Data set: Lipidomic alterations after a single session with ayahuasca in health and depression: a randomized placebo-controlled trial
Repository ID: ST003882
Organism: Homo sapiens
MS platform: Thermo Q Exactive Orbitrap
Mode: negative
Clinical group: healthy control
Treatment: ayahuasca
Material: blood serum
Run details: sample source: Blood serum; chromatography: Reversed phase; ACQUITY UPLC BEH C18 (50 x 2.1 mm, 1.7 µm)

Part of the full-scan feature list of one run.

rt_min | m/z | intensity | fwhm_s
12.55 | 241.071 | 2.4e5 | 9
12.55 | 267.233 | 2.3e5 | 4
12.55 | 371.244 | 2.2e5 | 19
12.55 | 380.157 | 2.2e5 | 7
12.55 | 395.166 | 2.0e5 | 9
12.56 | 127.076 | 4.1e5 | 77
12.56 | 269.103 | 2.5e5 | 17
12.56 | 439.380 | 2.3e5 | 7
12.57 | 425.195 | 2.8e5 | 35
12.57 | 477.270 | 2.5e5 | 6
12.57 | 418.215 | 2.2e5 | 6
12.57 | 150.002 | 2.2e5 | 4
12.57 | 203.093 | 2.1e5 | 9
12.58 | 340.294 | 2.8e5 | 19
12.58 | 314.168 | 2.7e5 | 18
12.58 | 283.119 | 2.7e5 | 18
12.59 | 353.216 | 3.1e5 | 15
12.59 | 499.291 | 2.2e5 | 8
12.59 | 166.087 | 2.0e5 | 8
12.60 | 323.090 | 2.3e5 | 4
12.60 | 387.239 | 2.1e5 | 6
12.60 | 371.280 | 1.9e5 | 6
12.62 | 234.976 | 3.6e5 | 20
12.62 | 478.229 | 3.3e5 | 48
12.62 | 118.918 | 2.9e5 | 21
12.62 | 381.205 | 2.7e5 | 6
12.62 | 167.071 | 2.5e5 | 9
12.62 | 295.132 | 2.2e5 | 6
12.62 | 467.374 | 2.2e5 | 7
12.62 | 291.145 | 2.2e5 | 9
12.62 | 214.109 | 2.0e5 | 21
12.63 | 367.153 | 3.8e5 | 65
12.63 | 353.173 | 3.3e5 | 64
12.63 | 110.976 | 2.9e5 | 41
12.63 | 253.144 | 2.4e5 | 19
12.63 | 537.489 | 2.4e5 | 12
12.63 | 297.207 | 2.1e5 | 4
12.63 | 165.067 | 1.9e5 | 8
12.63 | 459.970 | 1.7e5 | 6
12.64 | 422.302 | 3.6e5 | 90
12.64 | 271.155 | 3.4e5 | 95
12.64 | 216.992 | 2.9e5 | 6
12.64 | 283.228 | 2.5e5 | 9
12.64 | 339.121 | 2.4e5 | 6
12.64 | 233.103 | 2.2e5 | 15
12.64 | 317.124 | 2.2e5 | 10
12.64 | 671.577 | 2.1e5 | 6
12.64 | 411.215 | 1.9e5 | 4
12.65 | 778.588 | 4.2e5 | 6
12.65 | 447.036 | 2.0e5 | 6
12.67 | 445.208 | 2.5e5 | 8
12.67 | 347.208 | 2.2e5 | 10
12.67 | 492.209 | 2.0e5 | 5
12.68 | 531.281 | 2.8e5 | 5
12.68 | 487.254 | 2.7e5 | 11
12.68 | 215.010 | 2.2e5 | 6
12.69 | 187.061 | 2.6e5 | 25
12.69 | 112.077 | 2.3e5 | 10
12.69 | 413.195 | 2.0e5 | 5
12.70 | 436.182 | 3.0e5 | 31
12.70 | 139.076 | 2.6e5 | 8
12.70 | 135.045 | 2.3e5 | 21
12.70 | 352.213 | 2.2e5 | 10
12.70 | 156.991 | 2.2e5 | 11
12.71 | 536.271 | 3.5e5 | 23
12.71 | 397.200 | 3.2e5 | 35
12.71 | 483.173 | 3.1e5 | 8
12.71 | 279.101 | 2.7e5 | 35
12.71 | 186.031 | 2.2e5 | 19
12.71 | 253.085 | 1.9e5 | 15
12.72 | 172.142 | 3.6e5 | 26
12.72 | 424.388 | 3.0e5 | 7
12.72 | 496.240 | 2.6e5 | 9
12.72 | 131.071 | 2.6e5 | 6
12.72 | 227.054 | 2.5e5 | 7
12.72 | 395.166 | 2.4e5 | 26
12.72 | 591.318 | 2.4e5 | 9
12.72 | 329.197 | 2.3e5 | 6
12.72 | 422.205 | 2.3e5 | 6
12.72 | 328.184 | 2.0e5 | 15
12.72 | 309.153 | 2.0e5 | 5
12.75 | 424.180 | 3.5e5 | 36
12.75 | 494.224 | 3.2e5 | 40
12.75 | 452.213 | 2.7e5 | 4
12.75 | 449.195 | 2.5e5 | 4
12.75 | 523.256 | 2.2e5 | 8
12.75 | 325.106 | 2.1e5 | 7
12.75 | 465.226 | 2.1e5 | 6
12.75 | 201.150 | 1.9e5 | 4
12.76 | 116.921 | 4.9e5 | 83
12.76 | 133.992 | 3.8e5 | 60
12.76 | 287.994 | 3.8e5 | 28
12.76 | 450.198 | 3.6e5 | 92
12.76 | 434.203 | 3.5e5 | 19
12.76 | 156.981 | 3.3e5 | 62
12.76 | 438.198 | 3.3e5 | 33
12.76 | 117.056 | 3.1e5 | 19
12.76 | 231.124 | 2.8e5 | 21
12.76 | 418.215 | 2.6e5 | 7
12.76 | 409.200 | 2.4e5 | 4
12.76 | 552.266 | 2.3e5 | 24
12.76 | 341.306 | 1.8e5 | 14
12.77 | 335.127 | 4.0e5 | 48
12.77 | 437.195 | 3.6e5 | 35
12.77 | 489.270 | 3.5e5 | 24
12.77 | 525.247 | 3.2e5 | 21
12.77 | 217.014 | 3.0e5 | 6
12.77 | 286.003 | 2.8e5 | 30
12.77 | 594.313 | 2.7e5 | 3
12.77 | 427.307 | 2.6e5 | 5
12.77 | 337.106 | 2.3e5 | 26
12.77 | 492.245 | 2.2e5 | 16
12.77 | 195.103 | 2.1e5 | 14
12.77 | 125.043 | 2.0e5 | 11
12.78 | 360.017 | 3.2e5 | 47
12.78 | 343.037 | 2.6e5 | 21
12.78 | 317.124 | 2.5e5 | 14
12.78 | 469.158 | 2.5e5 | 17
12.78 | 284.991 | 2.4e5 | 19
12.78 | 320.110 | 2.0e5 | 10
12.78 | 203.983 | 1.9e5 | 6
12.79 | 473.283 | 4.0e5 | 9
12.79 | 519.149 | 3.2e5 | 88
12.79 | 323.127 | 2.8e5 | 43
12.79 | 392.156 | 2.8e5 | 38
12.79 | 127.040 | 2.5e5 | 9
12.79 | 480.245 | 2.5e5 | 14
12.79 | 327.218 | 2.4e5 | 13
12.79 | 279.164 | 2.3e5 | 10
12.79 | 165.067 | 2.1e5 | 9
12.79 | 385.260 | 2.0e5 | 6
12.79 | 774.544 | 1.9e5 | 6
12.81 | 301.129 | 4.6e5 | 130
12.81 | 397.162 | 3.7e5 | 41
12.81 | 256.200 | 2.6e5 | 22
12.81 | 445.208 | 2.5e5 | 7
12.81 | 113.926 | 2.4e5 | 8
12.81 | 283.228 | 2.4e5 | 6
12.81 | 387.166 | 2.4e5 | 16
12.81 | 358.962 | 2.1e5 | 10
12.82 | 396.146 | 4.8e5 | 28
12.82 | 425.276 | 2.7e5 | 19
12.82 | 387.239 | 2.4e5 | 4
12.82 | 380.157 | 2.4e5 | 13
12.83 | 432.951 | 2.7e5 | 15
12.83 | 214.153 | 2.4e5 | 14
12.83 | 253.085 | 2.3e5 | 14
12.83 | 248.582 | 1.9e5 | 7
12.84 | 411.179 | 4.3e5 | 94
12.84 | 357.228 | 2.8e5 | 14
12.84 | 465.190 | 2.1e5 | 15
12.86 | 351.158 | 2.9e5 | 33
12.86 | 454.193 | 2.8e5 | 11
12.86 | 413.195 | 2.3e5 | 4
12.86 | 208.016 | 1.9e5 | 3
12.87 | 433.208 | 2.4e5 | 16
12.87 | 406.172 | 2.3e5 | 10
12.87 | 323.021 | 2.0e5 | 4
12.87 | 411.215 | 1.8e5 | 6
12.88 | 410.162 | 4.6e5 | 46
12.88 | 311.127 | 3.9e5 | 92
12.88 | 355.153 | 2.7e5 | 28
12.88 | 327.145 | 2.3e5 | 11
12.88 | 409.332 | 2.2e5 | 4
12.88 | 315.254 | 2.2e5 | 22
12.88 | 361.989 | 2.0e5 | 7
12.88 | 159.979 | 1.9e5 | 4
12.88 | 153.023 | 1.8e5 | 6
12.89 | 339.122 | 2.7e5 | 17
12.89 | 267.124 | 2.1e5 | 8
12.89 | 343.249 | 1.9e5 | 4
12.90 | 307.096 | 4.4e5 | 80
12.90 | 349.142 | 3.8e5 | 64
12.90 | 452.214 | 2.3e5 | 11
12.91 | 395.148 | 2.5e5 | 11
12.91 | 243.197 | 2.3e5 | 8
12.91 | 509.355 | 2.3e5 | 13
12.91 | 297.135 | 2.0e5 | 7
12.91 | 283.119 | 2.0e5 | 16
12.91 | 357.132 | 2.0e5 | 9
12.91 | 382.341 | 1.4e5 | 6
12.93 | 232.912 | 3.0e5 | 9
12.93 | 453.226 | 2.9e5 | 28
12.93 | 157.908 | 2.8e5 | 13
12.93 | 363.122 | 2.1e5 | 7
12.93 | 288.031 | 1.6e5 | 6
12.94 | 222.952 | 4.5e5 | 35
12.94 | 469.221 | 2.9e5 | 4
12.94 | 334.970 | 2.3e5 | 8
12.94 | 377.173 | 2.0e5 | 6
12.94 | 321.156 | 1.9e5 | 6
12.94 | 167.071 | 1.8e5 | 16
12.94 | 247.119 | 1.8e5 | 5
12.95 | 339.158 | 2.9e5 | 49
12.95 | 131.071 | 2.3e5 | 9
12.95 | 486.309 | 2.0e5 | 5
12.95 | 421.164 | 1.9e5 | 5
12.96 | 171.066 | 3.7e5 | 61
12.96 | 482.224 | 2.5e5 | 11
12.96 | 323.090 | 2.1e5 | 16
12.96 | 367.116 | 1.6e5 | 4
12.97 | 395.184 | 3.3e5 | 37
12.97 | 297.207 | 1.7e5 | 7
12.98 | 369.128 | 3.8e5 | 73
12.98 | 255.088 | 3.1e5 | 37
12.98 | 200.905 | 3.1e5 | 14
12.98 | 409.200 | 2.8e5 | 8
12.98 | 369.265 | 2.2e5 | 4
12.98 | 301.078 | 2.1e5 | 6
12.98 | 439.210 | 2.0e5 | 11
13.00 | 155.911 | 4.4e5 | 13
13.00 | 351.122 | 4.1e5 | 93
13.00 | 309.111 | 4.0e5 | 56
13.00 | 381.169 | 3.6e5 | 83
13.00 | 321.111 | 3.4e5 | 45
13.00 | 293.080 | 3.3e5 | 53
13.00 | 295.132 | 2.5e5 | 12
13.00 | 255.160 | 2.2e5 | 6
13.00 | 206.995 | 2.0e5 | 9
13.01 | 206.975 | 3.9e5 | 19
13.01 | 341.137 | 3.9e5 | 96
13.01 | 381.132 | 3.2e5 | 39
13.01 | 151.040 | 2.7e5 | 33
13.01 | 391.153 | 2.5e5 | 15
13.01 | 325.106 | 2.5e5 | 12
13.02 | 173.886 | 4.0e5 | 16
13.02 | 295.095 | 3.3e5 | 73
13.02 | 241.072 | 3.1e5 | 23
13.02 | 751.569 | 3.0e5 | 8
13.02 | 561.287 | 2.7e5 | 18
13.02 | 395.148 | 2.6e5 | 3
13.02 | 369.168 | 2.6e5 | 29
13.02 | 343.212 | 2.5e5 | 9
13.02 | 465.226 | 2.5e5 | 12
13.02 | 466.193 | 2.2e5 | 4
13.02 | 286.969 | 2.2e5 | 4
13.02 | 425.195 | 2.1e5 | 10
13.02 | 522.255 | 2.1e5 | 6
13.03 | 436.182 | 3.7e5 | 20
13.03 | 259.082 | 3.6e5 | 22
13.03 | 509.252 | 3.6e5 | 44
13.03 | 108.996 | 3.4e5 | 60
13.03 | 337.142 | 3.4e5 | 66
13.03 | 187.134 | 2.8e5 | 15
13.03 | 438.198 | 2.6e5 | 9
13.03 | 136.892 | 2.4e5 | 5
13.03 | 385.187 | 2.3e5 | 4
13.03 | 145.087 | 2.2e5 | 6
13.03 | 495.237 | 2.2e5 | 5
13.03 | 510.256 | 2.0e5 | 7
13.03 | 141.022 | 2.0e5 | 8
13.03 | 409.332 | 2.0e5 | 7
13.03 | 412.980 | 1.8e5 | 3
13.03 | 363.158 | 1.7e5 | 4
13.05 | 209.067 | 4.1e5 | 28
13.05 | 146.867 | 3.5e5 | 11
13.05 | 144.870 | 2.7e5 | 10
13.05 | 179.956 | 2.6e5 | 18
13.05 | 335.236 | 2.4e5 | 11
13.05 | 774.544 | 2.3e5 | 10
13.05 | 413.195 | 2.2e5 | 9
13.05 | 340.294 | 2.1e5 | 9
13.05 | 243.197 | 2.0e5 | 5
13.06 | 173.004 | 4.4e5 | 35
13.06 | 484.313 | 4.3e5 | 41
13.06 | 112.077 | 1.9e5 | 7
13.06 | 377.137 | 1.8e5 | 11
13.06 | 313.275 | 1.7e5 | 5
13.06 | 154.934 | 1.7e5 | 4
13.06 | 165.067 | 1.7e5 | 6
13.07 | 489.248 | 3.7e5 | 18
13.07 | 229.181 | 2.5e5 | 23
13.07 | 369.192 | 1.8e5 | 9
13.07 | 196.952 | 1.4e5 | 6
13.08 | 361.224 | 2.4e5 | 12
13.09 | 204.994 | 4.4e5 | 27
13.09 | 531.283 | 2.9e5 | 16
13.09 | 299.114 | 2.5e5 | 8
13.09 | 455.205 | 2.4e5 | 15
13.09 | 177.906 | 1.6e5 | 5
13.10 | 197.930 | 3.7e5 | 38
13.10 | 175.001 | 1.9e5 | 6
13.10 | 215.056 | 1.7e5 | 4
13.11 | 593.277 | 4.2e5 | 19
13.11 | 742.539 | 3.5e5 | 21
13.11 | 277.936 | 2.9e5 | 24
13.11 | 291.145 | 2.5e5 | 5
13.11 | 492.246 | 2.4e5 | 15
13.11 | 229.072 | 2.2e5 | 5
13.13 | 184.098 | 2.6e5 | 5
13.13 | 255.160 | 2.3e5 | 3
13.14 | 516.301 | 3.9e5 | 11
13.14 | 338.937 | 3.7e5 | 12
13.14 | 323.021 | 3.1e5 | 23
13.14 | 435.215 | 2.5e5 | 20
13.15 | 305.176 | 3.7e5 | 30
13.15 | 491.245 | 3.3e5 | 15
13.15 | 619.300 | 3.3e5 | 11
13.15 | 375.239 | 2.3e5 | 12
13.15 | 267.124 | 2.1e5 | 6
13.16 | 364.979 | 3.2e5 | 9
13.16 | 445.258 | 2.9e5 | 14
13.16 | 355.285 | 2.7e5 | 8
13.16 | 141.053 | 2.2e5 | 9
13.16 | 373.223 | 1.9e5 | 7
13.17 | 380.033 | 4.3e5 | 28
13.17 | 307.998 | 2.9e5 | 9
13.17 | 145.087 | 2.7e5 | 6
13.17 | 423.261 | 2.1e5 | 6
13.18 | 539.345 | 4.4e5 | 25
13.18 | 591.318 | 4.1e5 | 6
13.18 | 359.939 | 4.0e5 | 21
13.18 | 669.296 | 3.2e5 | 9
13.18 | 387.166 | 2.8e5 | 20
13.18 | 406.289 | 2.7e5 | 10
13.18 | 431.030 | 2.7e5 | 6
13.18 | 241.057 | 2.5e5 | 16
13.18 | 684.597 | 2.4e5 | 7
13.20 | 187.061 | 3.7e5 | 29
13.20 | 285.171 | 1.8e5 | 8
13.21 | 444.985 | 4.0e5 | 14
13.21 | 441.943 | 3.3e5 | 15
13.21 | 365.956 | 3.2e5 | 12
13.21 | 343.140 | 2.7e5 | 11
13.21 | 141.063 | 1.7e5 | 5
13.22 | 334.918 | 2.8e5 | 11
13.22 | 250.917 | 2.8e5 | 22
13.22 | 255.049 | 2.8e5 | 7
13.22 | 551.344 | 2.7e5 | 9
13.22 | 417.249 | 2.6e5 | 7
13.22 | 523.331 | 2.3e5 | 12
13.22 | 153.092 | 2.3e5 | 19
13.22 | 667.599 | 2.2e5 | 11
13.23 | 141.011 | 4.8e5 | 6
13.23 | 194.082 | 3.8e5 | 35
13.23 | 125.043 | 3.2e5 | 16
13.23 | 433.208 | 3.2e5 | 9
13.23 | 340.934 | 3.1e5 | 8
13.23 | 313.130 | 2.9e5 | 4
13.23 | 150.002 | 2.8e5 | 8
13.23 | 496.926 | 2.3e5 | 9
13.23 | 399.239 | 2.0e5 | 8
13.23 | 204.026 | 1.8e5 | 4
13.25 | 390.001 | 4.4e5 | 10
13.25 | 198.976 | 3.7e5 | 17
13.25 | 303.040 | 3.1e5 | 13
13.25 | 203.009 | 3.0e5 | 10
13.25 | 216.917 | 2.8e5 | 9
13.25 | 494.342 | 2.7e5 | 9
13.25 | 131.071 | 2.7e5 | 7
13.25 | 547.312 | 2.6e5 | 11
13.25 | 140.972 | 2.6e5 | 8
13.25 | 244.044 | 2.1e5 | 4
13.25 | 297.008 | 1.8e5 | 8
13.26 | 416.920 | 3.4e5 | 10
13.26 | 274.971 | 3.4e5 | 16
13.26 | 389.077 | 3.3e5 | 29
13.26 | 551.032 | 3.2e5 | 11
13.26 | 225.995 | 3.2e5 | 15
13.26 | 127.997 | 2.8e5 | 14
13.26 | 203.093 | 2.8e5 | 27
13.26 | 301.202 | 2.5e5 | 16
13.26 | 868.608 | 2.5e5 | 9
13.26 | 385.187 | 2.1e5 | 7
13.27 | 776.616 | 4.4e5 | 8
13.27 | 519.032 | 4.2e5 | 5
13.27 | 301.078 | 3.8e5 | 24
13.27 | 241.070 | 3.3e5 | 11
13.27 | 489.270 | 2.8e5 | 10
13.27 | 358.946 | 2.8e5 | 11
13.27 | 591.319 | 2.7e5 | 3
13.27 | 286.003 | 2.7e5 | 21
13.27 | 257.052 | 2.7e5 | 12
13.27 | 522.969 | 2.7e5 | 14
13.27 | 415.197 | 2.7e5 | 14
13.27 | 250.982 | 2.6e5 | 21
13.27 | 231.124 | 2.5e5 | 13
13.27 | 117.056 | 2.4e5 | 22
13.27 | 376.196 | 2.0e5 | 9
13.28 | 440.965 | 4.7e5 | 18
13.28 | 547.990 | 4.2e5 | 18
13.28 | 169.051 | 3.4e5 | 21
13.28 | 385.002 | 3.3e5 | 19
13.28 | 327.145 | 2.8e5 | 23
13.28 | 241.181 | 2.6e5 | 13
13.28 | 459.224 | 2.6e5 | 6
13.28 | 197.082 | 2.6e5 | 17
13.28 | 561.326 | 2.1e5 | 4
13.28 | 207.066 | 2.0e5 | 6
13.28 | 189.980 | 1.9e5 | 5
13.29 | 602.974 | 4.2e5 | 14
13.29 | 449.098 | 2.9e5 | 8
13.29 | 437.027 | 2.6e5 | 14
13.29 | 937.897 | 2.4e5 | 11
13.30 | 373.010 | 4.8e5 | 13
13.30 | 615.324 | 3.8e5 | 23
13.30 | 425.054 | 2.6e5 | 23
13.30 | 150.056 | 2.0e5 | 8
13.32 | 208.935 | 4.2e5 | 11
13.32 | 416.974 | 3.9e5 | 20
